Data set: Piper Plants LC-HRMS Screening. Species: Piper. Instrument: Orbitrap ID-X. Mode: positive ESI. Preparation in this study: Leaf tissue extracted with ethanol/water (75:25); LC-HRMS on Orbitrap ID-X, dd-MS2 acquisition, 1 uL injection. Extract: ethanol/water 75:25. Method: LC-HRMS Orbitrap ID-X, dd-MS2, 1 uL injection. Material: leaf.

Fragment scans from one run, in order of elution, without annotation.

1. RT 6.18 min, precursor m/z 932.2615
313.0710	100.0
326.1025	31.3
354.0966	17.6
308.0921	12.8
207.0653	12.5
148.0388	11.4
298.1078	9.2
337.0710	9.1
415.1035	8.0
271.0598	7.4

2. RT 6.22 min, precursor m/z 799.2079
653.1511	100.0
221.0453	35.6
533.1089	28.8
313.0720	25.5
635.1420	19.5
503.1014	16.9
524.0859	10.1
688.2805	8.1
403.4001	8.1

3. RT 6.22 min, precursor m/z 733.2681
427.1806	100.0
671.2774	17.8
233.0832	7.5
461.1865	7.1
523.1881	6.4
589.2367	6.2
329.0899	5.3
673.2548	4.7

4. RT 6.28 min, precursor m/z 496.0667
266.0242	100.0
308.0352	63.2
293.0108	17.0
185.9610	13.9
320.0351	12.4
251.0001	10.3
305.0115	9.1
250.0301	7.8
284.0333	6.5
252.0091	5.8

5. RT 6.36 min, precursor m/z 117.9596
58.0650	100.0
59.0728	63.9

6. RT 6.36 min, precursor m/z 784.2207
207.0654	100.0
313.0709	54.5
175.0392	29.1
283.0606	24.7
299.0549	15.1
271.0604	13.4
312.0630	11.9
224.0679	8.4
176.0473	7.7
295.0611	7.4

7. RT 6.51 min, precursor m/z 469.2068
317.1413	100.0
257.1188	17.5
299.1298	11.5
271.1343	11.3
313.1458	10.8
341.1402	10.5
219.1018	8.5
331.1547	8.4
303.1264	7.4
285.1155	6.6

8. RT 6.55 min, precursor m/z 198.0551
53.9393	100.0
126.9561	20.7
74.9378	19.4
155.0347	17.4
170.0602	17.4
70.9421	16.3
88.9527	15.8
115.9648	15.3
127.0397	13.8
94.9661	11.6

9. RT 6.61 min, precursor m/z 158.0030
78.9968	100.0
97.0074	53.2
74.9373	32.2
106.9917	23.3
75.9352	18.5
92.9480	14.7
93.9460	11.2
60.9863	10.5
58.0650	5.4
125.0024	5.3

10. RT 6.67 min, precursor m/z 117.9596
58.0650	100.0
59.0728	63.3

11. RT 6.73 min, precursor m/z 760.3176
207.0671	100.0
184.0750	36.7
175.0404	15.8
351.1108	11.4
147.0456	11.2
179.0711	10.9
181.0502	10.7
447.2116	8.1
187.0211	6.1

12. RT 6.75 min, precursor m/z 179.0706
55.9343	100.0
91.0541	14.6
128.9509	14.3
96.9609	10.3
119.0490	6.6
114.9713	4.8

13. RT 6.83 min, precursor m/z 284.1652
148.0404	100.0
162.0561	17.6
120.0452	10.2
93.0704	7.8
107.0861	6.1
113.9644	6.0
134.0611	5.4

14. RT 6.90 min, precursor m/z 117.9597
58.0650	100.0
59.0728	63.5

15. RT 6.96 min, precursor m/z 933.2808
313.0708	100.0
325.1070	39.4
337.1066	28.4
307.0971	26.8
305.0812	23.1
201.0544	15.9
293.0813	11.3
137.0598	9.1
265.0862	7.1
277.0858	5.3

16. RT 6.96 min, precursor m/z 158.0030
78.9969	100.0
97.0075	61.4
74.9374	43.9
75.9352	21.2
92.9480	19.0
106.9920	19.0
93.9458	11.4
60.9864	9.1
57.0698	5.7
125.0021	4.6

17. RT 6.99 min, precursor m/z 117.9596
58.0650	100.0
59.0728	63.1

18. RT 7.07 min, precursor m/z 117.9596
58.0650	100.0
59.0728	63.8

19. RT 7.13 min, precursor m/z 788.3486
207.0653	100.0
175.0391	17.4
179.0704	14.8
211.0962	10.4
147.0441	9.3
170.0576	9.0
351.1066	8.5
184.0732	6.6
119.0491	4.7
207.0876	4.1

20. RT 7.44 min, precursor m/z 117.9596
58.0650	100.0
59.0728	61.7

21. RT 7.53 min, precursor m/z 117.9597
58.0650	100.0
59.0728	61.4

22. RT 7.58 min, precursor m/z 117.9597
58.0650	100.0
59.0728	64.4

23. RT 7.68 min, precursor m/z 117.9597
58.0650	100.0
59.0728	64.5

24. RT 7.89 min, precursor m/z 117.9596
58.0654	100.0
59.0732	62.6

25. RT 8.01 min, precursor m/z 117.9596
58.0650	100.0
59.0728	62.0

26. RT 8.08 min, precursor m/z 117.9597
58.0651	100.0
59.0729	62.7

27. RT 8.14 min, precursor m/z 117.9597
58.0650	100.0
59.0728	63.1

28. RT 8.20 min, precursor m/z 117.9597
58.0650	100.0
59.0728	63.5

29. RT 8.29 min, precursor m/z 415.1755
263.1089	100.0
231.0825	82.7
295.1363	58.2
203.0869	56.9
280.1118	53.6
137.0609	45.7
291.1046	44.9
248.0856	40.0
259.0776	29.1
181.0662	26.3

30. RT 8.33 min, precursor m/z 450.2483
170.0588	100.0
179.0718	85.3
147.0452	52.4
209.1191	39.9
211.0983	24.5
151.0765	24.0
194.0953	22.1
154.0635	20.7
163.0767	20.5
181.0874	20.3

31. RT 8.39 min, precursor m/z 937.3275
269.9824	100.0
311.0214	50.1
475.1412	43.3
519.1313	34.1
251.0002	31.6
278.9956	28.0
458.1022	26.3
235.0056	21.0
432.0865	17.7
417.0640	16.5

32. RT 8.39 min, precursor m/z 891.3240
393.0282	100.0
402.0412	99.3
642.1768	50.7
387.0176	48.5
417.0650	41.6
374.0467	28.6
434.0673	27.3
378.0035	25.2
432.0883	23.4
419.0436	22.2

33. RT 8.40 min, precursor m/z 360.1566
331.1184	100.0
297.1133	34.6
314.1161	34.4
282.0904	25.1
329.1390	25.1
345.1341	25.0
316.0944	19.3
285.1131	18.8
313.1090	16.6
298.1213	15.6

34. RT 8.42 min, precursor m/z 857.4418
179.0705	100.0
170.0576	94.0
211.0968	90.0
180.0739	64.5
212.1004	62.7
147.0440	40.6
209.1176	37.5
171.0610	34.2
148.0470	21.8
210.1207	19.0

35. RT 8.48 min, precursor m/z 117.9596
58.0653	100.0
59.0732	65.1

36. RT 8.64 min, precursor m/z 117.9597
58.0650	100.0
59.0728	65.5

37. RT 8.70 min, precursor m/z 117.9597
58.0650	100.0
59.0728	62.8

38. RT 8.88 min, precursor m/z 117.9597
58.0650	100.0
59.0729	63.2

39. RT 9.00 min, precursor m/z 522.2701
221.1191	100.0
195.1030	77.4
181.0874	61.9
189.0923	50.1
235.0987	18.2
195.0669	17.9
217.0881	17.5
192.0795	14.6
209.1190	12.6
169.0871	12.3

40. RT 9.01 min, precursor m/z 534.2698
211.0968	100.0
337.1440	54.9
177.0912	28.8
179.0703	26.8
309.1486	25.2
277.1228	21.3
305.1180	19.1
296.1056	15.3
322.1211	14.3
328.1314	13.3

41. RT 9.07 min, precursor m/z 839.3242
382.1024	100.0
439.1724	66.4
367.0785	35.7
379.1515	4.7

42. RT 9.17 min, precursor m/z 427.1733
232.0712	100.0
217.0476	44.5
219.0634	17.6
192.0395	7.5

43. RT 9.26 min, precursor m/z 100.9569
59.0603	100.0
60.0443	37.0
55.0542	6.4
58.0287	5.0

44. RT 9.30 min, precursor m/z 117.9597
58.0650	100.0
59.0728	64.8

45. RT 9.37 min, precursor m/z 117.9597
58.0650	100.0
59.0728	64.5

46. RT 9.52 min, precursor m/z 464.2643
179.0717	100.0
197.0823	77.9
170.0587	69.8
211.0983	46.9
147.0451	38.7
209.1189	29.8
135.0815	19.7
237.1139	18.8
119.0500	15.2
205.1244	12.5

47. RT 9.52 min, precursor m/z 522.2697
211.0983	100.0
233.1194	91.2
385.1682	45.3
344.1283	39.5
179.0717	27.1
201.0924	25.8
235.0989	22.1
173.0976	17.2
311.0944	16.6
353.1414	16.1

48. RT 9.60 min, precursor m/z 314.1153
135.0449	100.0
147.0450	90.1
271.0991	84.7
299.0943	70.3
148.0528	46.6
166.0636	44.0
192.0794	38.5
167.0714	36.4
149.0608	35.9
241.0881	32.5

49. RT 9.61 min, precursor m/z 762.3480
314.1158	100.0
327.1597	71.3
193.0861	69.8
165.0546	23.9
295.1329	5.7
179.0706	5.2
447.9626	4.7
724.5212	4.3
147.0442	4.2
567.1678	4.1

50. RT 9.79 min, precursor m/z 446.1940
208.1111	100.0
193.0874	82.7
196.0744	44.0
313.1097	11.0

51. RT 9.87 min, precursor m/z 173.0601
55.9343	100.0
72.9370	13.6
128.9507	11.4
90.9475	10.7
73.9448	8.2
96.9608	7.7
105.9346	4.8
113.9636	4.3

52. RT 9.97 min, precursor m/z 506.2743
211.0968	100.0
327.1228	36.1
359.1489	31.2
179.0705	27.6
209.1176	14.2
328.1306	13.3
369.1697	13.1
219.1020	13.0
299.1285	12.4
193.0861	11.5

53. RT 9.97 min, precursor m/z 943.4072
484.2018	100.0
483.1983	67.2
485.2041	66.3
424.1817	10.5
275.0888	8.5
423.1772	7.8
425.1839	6.3
234.0501	4.1

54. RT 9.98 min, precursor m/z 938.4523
327.1224	100.0
359.1483	95.4
211.0966	91.0
401.1953	55.1
369.1689	54.0
328.1299	25.2
179.0704	22.4
299.1280	20.0
341.1745	17.3
209.1173	15.9

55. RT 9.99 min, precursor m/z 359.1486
285.1150	100.0
268.1116	90.9
301.1099	85.9
329.1048	79.5
269.0834	76.5
284.1073	76.5
299.1307	70.3
253.0880	69.8
269.1192	48.8
241.0880	43.2

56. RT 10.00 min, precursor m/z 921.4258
328.1312	100.0
369.1706	96.5
387.1815	71.2
338.1517	49.3
337.1447	44.3
360.1574	41.9
383.1868	40.0
401.1971	39.4
353.1753	36.2
309.1494	35.7

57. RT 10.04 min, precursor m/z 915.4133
455.2035	100.0
456.2070	94.7
395.1827	17.4
396.1860	13.9
484.2016	7.9
483.1984	6.8

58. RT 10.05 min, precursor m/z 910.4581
195.1015	100.0
327.1224	34.8
211.0967	33.3
359.1486	32.4
179.0704	30.6
369.1694	19.3
401.1957	19.0
219.1020	14.3
237.1125	13.8
355.1900	9.0

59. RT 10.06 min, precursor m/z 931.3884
485.2130	100.0
455.2035	96.5
469.1830	25.7
470.1854	24.3
425.1924	23.1
471.1837	21.3
484.2023	13.7
395.1847	12.3
499.1938	6.4
483.1977	5.3

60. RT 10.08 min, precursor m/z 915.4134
455.2047	100.0
485.2150	62.0
425.1940	17.9
395.1832	17.6
483.1994	10.1
453.1876	5.4

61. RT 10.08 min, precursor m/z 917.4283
455.2036	100.0
485.2138	78.5
425.1931	18.8
395.1831	15.4
486.2177	4.9
456.2086	4.8

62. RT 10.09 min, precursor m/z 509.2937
195.1016	100.0
196.1051	64.9
179.0704	26.9
180.0741	17.4
167.0704	16.8
219.1018	14.0
220.1058	11.8
168.0738	8.0
163.0754	7.9
164.0792	7.8

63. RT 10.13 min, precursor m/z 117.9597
58.0650	100.0
59.0728	64.9

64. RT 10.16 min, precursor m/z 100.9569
59.0602	100.0
60.0442	28.3
58.0287	5.6
59.0320	4.3

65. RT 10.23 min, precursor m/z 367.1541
268.0748	100.0
237.0930	63.3
188.0846	58.6
236.0850	51.7
187.0767	49.4
284.1063	48.4
135.0447	46.5
223.0766	46.3
265.1240	46.0
149.0607	44.6

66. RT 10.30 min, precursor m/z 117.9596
58.0651	100.0
59.0729	62.3

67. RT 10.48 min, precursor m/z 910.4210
314.1147	100.0
313.1064	50.8
355.1531	34.9
195.1011	27.2
296.1045	24.4
163.0752	21.2
337.1427	16.7
467.1674	16.0
283.0963	15.6
154.0620	14.6

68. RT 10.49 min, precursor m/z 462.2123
313.0987	100.0
345.1232	67.3
314.1110	64.4
211.0965	63.2
212.1000	62.7
312.0951	52.5
213.1015	43.1
285.1055	38.0
179.0703	31.2
355.1442	29.2

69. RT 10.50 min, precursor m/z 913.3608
467.1672	100.0
468.1704	89.9
469.1728	62.3
407.1466	14.3
408.1497	11.2
409.1542	7.8
275.0894	4.6

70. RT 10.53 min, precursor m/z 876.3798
311.0921	100.0
343.1182	73.7
211.0969	57.4
353.1391	51.5
385.1659	44.4
313.1077	34.1
323.1286	31.9
283.0975	24.7
281.0816	23.3
293.1189	20.5

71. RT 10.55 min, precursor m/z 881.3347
467.1669	100.0
437.1565	42.1
407.1467	10.5

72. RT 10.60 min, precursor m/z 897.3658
437.1613	100.0
483.2029	79.8
377.1397	11.3
251.1300	5.6

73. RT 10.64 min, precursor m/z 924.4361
195.1013	100.0
179.0703	29.5
369.1683	15.5
237.1120	12.7
167.0703	10.2
219.1018	10.2
337.1423	9.4
211.0965	9.2
327.1219	7.7
163.0753	6.5

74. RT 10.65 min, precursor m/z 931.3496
485.1565	100.0
469.1821	17.8
470.1850	15.8
471.1883	13.0

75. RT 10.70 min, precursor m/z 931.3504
470.1913	100.0
469.1876	95.9
471.1933	75.5
485.1581	20.1
410.1734	15.1
342.3186	14.0
615.9340	10.4
169.0371	7.5
94.9146	5.5

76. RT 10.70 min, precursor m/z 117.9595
58.0654	100.0
59.0732	63.1

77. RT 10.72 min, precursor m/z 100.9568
59.0602	100.0
60.0442	36.1
58.0286	9.0

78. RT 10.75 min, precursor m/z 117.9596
58.0651	100.0
59.0729	62.7

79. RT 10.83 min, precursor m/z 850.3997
195.1016	100.0
179.0705	25.0
237.1127	18.6
219.1021	10.9
167.0704	8.7
339.1597	8.1
163.0756	5.2

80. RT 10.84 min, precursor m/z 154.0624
111.0447	100.0
139.0399	55.8
71.9405	22.8
96.0211	10.9
79.0182	5.8

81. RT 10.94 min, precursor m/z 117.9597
58.0654	100.0
59.0732	59.9

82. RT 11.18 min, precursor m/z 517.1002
251.0213	100.0
269.0319	78.8
205.0858	64.7
255.0160	33.0
283.0115	22.7
165.0546	21.3
254.0084	16.7
269.1177	14.4
193.0856	11.6
256.9949	10.4

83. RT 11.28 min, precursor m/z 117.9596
58.0654	100.0
59.0732	62.9

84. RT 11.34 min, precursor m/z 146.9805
64.9271	100.0
91.0540	24.6
105.9536	11.4
123.9642	6.4
119.0490	5.6
79.0540	4.1

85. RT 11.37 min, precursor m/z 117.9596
58.0650	100.0
59.0728	63.3

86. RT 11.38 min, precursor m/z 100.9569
59.0603	100.0
60.0443	31.6
58.0287	7.5

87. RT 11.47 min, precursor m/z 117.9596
58.0650	100.0
59.0728	59.3

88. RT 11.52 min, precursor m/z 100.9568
59.0602	100.0
60.0443	26.5

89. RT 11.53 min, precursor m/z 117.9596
58.0650	100.0
59.0728	63.6

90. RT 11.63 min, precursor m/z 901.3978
483.1982	100.0
441.1880	86.5
901.3909	39.9
317.1743	16.1
423.1770	13.5
693.2874	12.5
192.0391	8.4
841.3710	8.3
233.0793	7.5
633.2662	6.3

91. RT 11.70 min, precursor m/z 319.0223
210.9900	100.0
192.9794	29.1
182.9950	20.3
118.0411	20.2
135.0438	15.5
234.0062	8.6
154.9999	8.4
180.9794	8.1
220.9860	5.8
153.9920	5.7

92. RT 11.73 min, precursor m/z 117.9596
58.0650	100.0
59.0728	60.0

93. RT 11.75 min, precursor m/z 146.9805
64.9275	100.0
105.9544	11.6
123.9651	6.2
79.0545	4.6
91.0547	4.3

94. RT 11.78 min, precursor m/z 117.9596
58.0650	100.0
59.0728	63.7

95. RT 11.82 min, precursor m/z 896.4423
183.0665	100.0
317.1779	54.9
377.1789	21.3
181.0871	19.3
303.1614	17.9
336.1372	16.3
276.1376	14.7
362.1539	10.6
313.1450	10.5
341.1384	10.2

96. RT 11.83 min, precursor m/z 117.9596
58.0650	100.0
59.0728	63.7

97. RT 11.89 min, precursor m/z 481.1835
195.1028	100.0
179.0717	28.0
167.0715	14.0
163.0764	8.9
259.0961	8.1
219.1035	7.9
237.1143	4.7

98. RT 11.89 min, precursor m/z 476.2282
195.1015	100.0
179.0703	34.9
167.0704	20.8
163.0753	14.6
219.1017	7.6
177.0915	4.6

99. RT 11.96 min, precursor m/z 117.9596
58.0650	100.0
59.0728	63.3

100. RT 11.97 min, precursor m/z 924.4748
183.0653	100.0
211.0966	21.3
317.1762	13.0
269.1201	12.6
377.1786	12.2
313.1428	11.1
591.0395	10.8
283.1288	10.6
181.0868	10.6
161.8182	9.6

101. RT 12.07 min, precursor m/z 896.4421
183.0653	100.0
377.1757	15.1
336.1364	13.9
341.1393	12.7
317.1753	7.7
333.1703	6.7
362.1510	6.5
269.1172	5.9
409.2020	5.7
315.1596	5.6

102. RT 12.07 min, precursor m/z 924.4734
183.0654	100.0
341.1383	10.9
317.1750	10.8
377.1760	8.4
301.1442	8.4
336.1362	6.9
333.1700	6.5
237.1124	5.9
315.1595	5.9
181.0865	5.7

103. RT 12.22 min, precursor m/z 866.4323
183.0654	100.0
347.1644	21.7
306.1254	17.9
287.1652	13.4
379.1924	12.4
341.1382	11.7
239.1068	10.4
401.1608	8.5
303.1603	7.5
207.1021	7.4

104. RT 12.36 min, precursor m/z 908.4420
311.1290	100.0
183.0656	53.5
377.1752	19.3
299.1288	17.4
315.1602	17.0
203.1068	16.5
301.1438	15.5
283.1331	14.6
329.1386	13.6
211.0975	13.4

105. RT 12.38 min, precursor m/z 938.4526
341.1379	100.0
183.0651	37.8
233.1175	20.6
333.1690	18.7
301.1442	18.2
181.0854	17.7
315.1594	17.5
329.1385	13.8
317.1743	13.7
191.0703	13.6

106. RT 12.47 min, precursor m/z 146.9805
64.9275	100.0
123.9652	11.2
105.9544	7.6

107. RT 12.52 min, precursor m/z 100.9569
59.0606	100.0
60.0447	24.3
58.0288	4.4

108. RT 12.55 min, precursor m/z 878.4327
183.0658	100.0
413.1603	59.3
211.0969	52.1
271.1343	33.9
309.1508	27.1
193.0861	24.1
279.1390	22.1
181.0864	19.3
161.0600	18.5
307.1328	18.3

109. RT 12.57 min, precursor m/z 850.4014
413.1593	100.0
183.0654	39.9
371.1480	14.8
295.0963	13.0
407.1508	10.8
161.0599	10.0
211.0967	9.8
205.0860	9.6
181.0861	8.1
271.1335	7.8

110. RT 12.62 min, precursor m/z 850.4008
183.0653	100.0
331.1337	20.2
271.1337	15.7
363.1597	12.7
341.1389	12.6
290.0946	12.1
287.1288	9.6
269.1178	8.9
322.1207	8.6
413.1608	7.6

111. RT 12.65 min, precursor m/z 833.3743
183.0653	100.0
184.0687	24.1
290.0939	12.3
291.0996	9.7
287.1283	9.0
271.1340	8.9
331.1330	8.9
341.1391	8.3
223.0759	8.1
191.0701	8.1

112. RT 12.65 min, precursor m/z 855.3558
441.1882	100.0
437.1568	53.9
855.3527	40.4
477.1879	31.7
485.2144	27.8
443.2038	17.3
647.2422	11.0
233.0786	10.1
192.0386	8.7
271.1342	8.0

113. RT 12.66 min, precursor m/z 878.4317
183.0653	100.0
271.1339	14.5
341.1388	13.4
331.1323	10.8
371.1497	9.7
191.0703	9.6
287.1279	7.6
363.1588	7.6
329.1389	7.4
269.1177	7.1

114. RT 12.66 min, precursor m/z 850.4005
183.0652	100.0
371.1494	33.7
413.1608	27.4
331.1331	17.8
341.1388	15.1
363.1588	14.1
271.1332	13.1
290.0937	11.6
269.1175	10.8
191.0699	10.5

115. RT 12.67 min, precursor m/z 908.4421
183.0654	100.0
311.1288	70.5
443.1709	23.7
317.1757	22.9
181.0858	20.0
401.1611	18.9
377.1754	16.2
277.1081	14.2
295.1339	12.7
315.1609	12.6

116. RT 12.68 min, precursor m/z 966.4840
183.0653	100.0
317.1756	36.6
341.1392	29.3
342.1430	21.7
184.0689	20.7
318.1790	18.6
276.1362	14.6
211.0970	14.1
277.1079	13.6
181.0861	12.5

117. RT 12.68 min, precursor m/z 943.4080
483.1981	100.0
423.1773	39.6
883.3828	11.6
367.1152	9.8
823.3607	8.2
317.1747	6.9
275.0899	6.3

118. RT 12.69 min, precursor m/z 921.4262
183.0653	100.0
341.1387	45.6
342.1422	27.8
184.0686	21.5
181.0858	18.6
317.1754	15.3
301.1442	12.4
325.1435	11.5
295.0964	11.0
336.1357	10.9
